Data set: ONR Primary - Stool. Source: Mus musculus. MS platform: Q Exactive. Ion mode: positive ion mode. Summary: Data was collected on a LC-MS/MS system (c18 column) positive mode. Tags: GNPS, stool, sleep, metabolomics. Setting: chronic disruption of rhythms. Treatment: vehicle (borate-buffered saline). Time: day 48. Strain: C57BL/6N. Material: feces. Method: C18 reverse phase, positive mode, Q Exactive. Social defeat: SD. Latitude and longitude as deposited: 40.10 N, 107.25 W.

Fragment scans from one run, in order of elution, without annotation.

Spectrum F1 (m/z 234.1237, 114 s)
52.744 [3.96]
64.586 [5.49]
156.138 [24.65]
174.149 [23.82]
234.124 [100.00]

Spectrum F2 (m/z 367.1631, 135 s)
147.092 [25.44]
281.150 [100.00]
350.135 [25.29]

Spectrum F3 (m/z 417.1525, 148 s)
89.060 [7.97]
153.998 [6.26]
202.932 [6.58]
297.076 [13.65]
417.153 [100.00]

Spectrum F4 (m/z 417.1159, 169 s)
84.081 [25.42]
102.970 [19.96]
206.056 [100.00]
274.186 [24.01]

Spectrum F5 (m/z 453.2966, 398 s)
54.559 [10.54]
55.514 [11.63]
87.323 [14.20]
115.037 [100.00]

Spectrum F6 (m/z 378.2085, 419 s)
140.961 [4.42]
335.167 [32.20]
337.182 [100.00]
355.193 [56.40]

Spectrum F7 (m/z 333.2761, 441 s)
64.926 [5.73]
68.991 [5.31]
91.911 [7.56]
145.020 [5.66]
333.277 [100.00]

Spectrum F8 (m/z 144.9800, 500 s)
62.929 [19.18]
103.956 [14.44]
121.966 [100.00]
144.982 [3.35]

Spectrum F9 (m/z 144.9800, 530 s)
62.929 [20.12]
103.955 [14.97]
121.966 [100.00]
144.982 [3.02]

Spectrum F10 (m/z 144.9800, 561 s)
62.929 [19.41]
103.956 [12.73]
121.966 [100.00]
144.982 [3.42]

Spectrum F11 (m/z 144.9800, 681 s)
62.929 [18.49]
103.956 [12.13]
120.965 [1.61]
121.966 [100.00]
144.982 [3.20]

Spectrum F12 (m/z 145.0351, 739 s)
62.929 [10.69]
78.997 [2.68]
84.960 [7.41]
97.008 [7.64]
103.956 [7.80]
104.009 [2.86]
121.966 [44.02]
122.019 [100.00]
140.030 [1.01]
